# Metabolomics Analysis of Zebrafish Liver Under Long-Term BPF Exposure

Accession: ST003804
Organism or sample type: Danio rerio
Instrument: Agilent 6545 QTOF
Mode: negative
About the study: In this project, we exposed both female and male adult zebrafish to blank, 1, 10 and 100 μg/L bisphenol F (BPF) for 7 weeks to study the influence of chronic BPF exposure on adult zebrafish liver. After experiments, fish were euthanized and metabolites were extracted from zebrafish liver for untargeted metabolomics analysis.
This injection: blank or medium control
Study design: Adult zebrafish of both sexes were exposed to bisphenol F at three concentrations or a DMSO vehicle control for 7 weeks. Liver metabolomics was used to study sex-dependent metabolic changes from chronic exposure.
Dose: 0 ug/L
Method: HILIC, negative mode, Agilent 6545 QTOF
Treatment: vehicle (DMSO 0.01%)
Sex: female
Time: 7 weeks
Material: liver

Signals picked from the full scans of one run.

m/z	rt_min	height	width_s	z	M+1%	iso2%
414.1	5.77	1.3e3	7	-	-	-
480.0	5.77	1.1e3	12	-	-	-
385.0	5.78	1.4e4	12	1	17	7
481.0	5.78	5.1e3	12	1	23	-
463.0	5.78	2.0e3	13	-	-	-
395.1	5.78	1.4e3	11	-	-	-
384.0	5.80	3.1e3	12	-	-	-
559.0	5.80	2.2e3	13	1	31	22
377.0	5.80	1.3e3	12	-	-	-
210.0	5.82	1.3e3	9	-	-	-
245.0	5.88	1.1e4	8	1	7	-
113.0	5.88	1.7e3	5	-	-	-
419.0	5.88	7.1e2	8	-	-	-
119.0	5.92	3.4e3	30	-	-	-
143.0	5.92	1.1e3	25	-	-	-
359.1	5.92	9.0e2	9	-	-	-
784.1	5.92	7.9e2	8	1	43	-
361.0	5.93	1.5e4	9	1	14	7
89.0	5.93	7.1e3	6	-	-	-
179.1	5.93	5.8e3	11	1	7	-
71.0	5.93	1.9e3	23	-	-	-
161.0	5.93	1.7e3	26	-	-	-
101.0	5.93	1.6e3	25	-	-	-
367.1	5.93	1.3e3	8	-	-	-
257.1	5.93	6.8e2	7	-	-	-
360.0	5.95	2.8e3	10	-	-	-
439.0	5.95	2.2e3	10	1	30	15
335.9	5.95	1.1e3	12	-	-	-
336.9	5.97	4.9e3	12	-	-	-
474.8	5.97	2.6e3	11	1	35	24
414.9	5.97	2.5e3	10	-	-	-
396.9	5.97	1.8e3	10	1	27	22
283.3	5.97	9.1e2	27	-	-	-
195.1	6.02	1.8e3	10	-	-	-
310.9	6.02	1.1e3	19	-	-	-
310.1	6.02	1.1e3	5	-	-	-
174.0	6.02	1.1e3	22	-	-	-
89.0	6.03	2.9e3	4	-	-	-
130.1	6.05	1.4e4	8	1	5	-
310.1	6.05	9.4e2	7	-	-	-
175.0	6.05	7.8e2	23	-	-	-
74.0	6.05	7.3e2	6	-	-	-
88.0	6.07	2.5e4	8	1	4	-
118.1	6.07	2.4e4	7	1	4	-
292.0	6.07	1.3e4	8	1	12	6
173.0	6.08	1.3e4	21	-	-	-
165.0	6.08	1.5e3	9	-	-	-
304.0	6.08	8.6e2	9	-	-	-
370.0	6.08	8.3e2	7	-	-	-
191.0	6.10	2.6e3	62	-	-	-
154.9	6.10	1.8e3	26	-	-	-
262.0	6.10	1.5e3	7	-	-	-
129.0	6.10	1.3e3	39	-	-	-
292.9	6.10	8.2e2	19	-	-	-
128.0	6.12	1.3e3	6	-	-	-
160.1	6.12	1.2e3	6	-	-	-
209.0	6.12	1.1e3	59	-	-	-
204.1	6.12	7.3e2	5	-	-	-
172.0	6.12	6.6e2	5	-	-	-
308.1	6.13	1.1e3	6	-	-	-
298.0	6.15	8.4e3	5	1	9	11
253.0	6.15	7.9e2	7	-	-	-
331.0	6.15	7.7e2	6	-	-	-
357.0	6.17	1.1e3	10	-	-	-
171.0	6.17	7.9e2	7	-	-	-
367.1	6.17	7.0e2	8	-	-	-
175.0	6.18	1.3e5	7	1	4	1
351.1	6.18	5.9e3	6	1	13	-
174.0	6.18	3.1e3	8	-	-	-
115.0	6.18	1.6e3	9	-	-	-
87.0	6.18	1.4e3	10	-	-	-
318.1	6.18	9.4e2	8	-	-	-
300.0	6.20	1.0e4	9	1	8	5
124.0	6.22	3.5e5	4	-	-	-
359.0	6.22	8.7e2	7	-	-	-
126.0	6.23	9.7e3	5	-	-	-
249.0	6.27	3.4e4	9	1	4	6
80.0	6.27	7.7e3	10	1	5	6
125.0	6.27	6.7e3	9	-	-	-
499.1	6.27	2.1e3	10	-	-	-
168.0	6.27	9.4e2	10	-	-	-
624.1	6.27	7.0e2	12	-	-	-
808.1	6.35	1.3e3	8	1	22	-
403.6	6.35	1.1e3	7	-	-	-
196.0	6.37	2.8e3	4	-	-	-
376.0	6.40	2.0e3	8	1	26	18
298.0	6.42	1.3e4	8	1	14	11
194.9	6.45	1.3e3	102	-	-	-
191.0	6.47	2.4e3	29	-	-	-
255.2	6.49	1.6e3	9	-	-	-
127.1	6.49	1.2e3	7	-	-	-
145.1	6.50	3.8e4	7	1	5	4
319.0	6.50	9.7e3	8	1	14	9
209.0	6.50	1.1e3	27	-	-	-
397.0	6.50	7.3e2	8	-	-	-
252.1	6.52	1.6e3	8	-	-	-
143.0	6.54	6.8e2	10	-	-	-
173.0	6.57	1.1e4	26	-	-	-
195.1	6.57	1.6e3	16	-	-	-
232.9	6.59	2.9e3	27	-	-	-
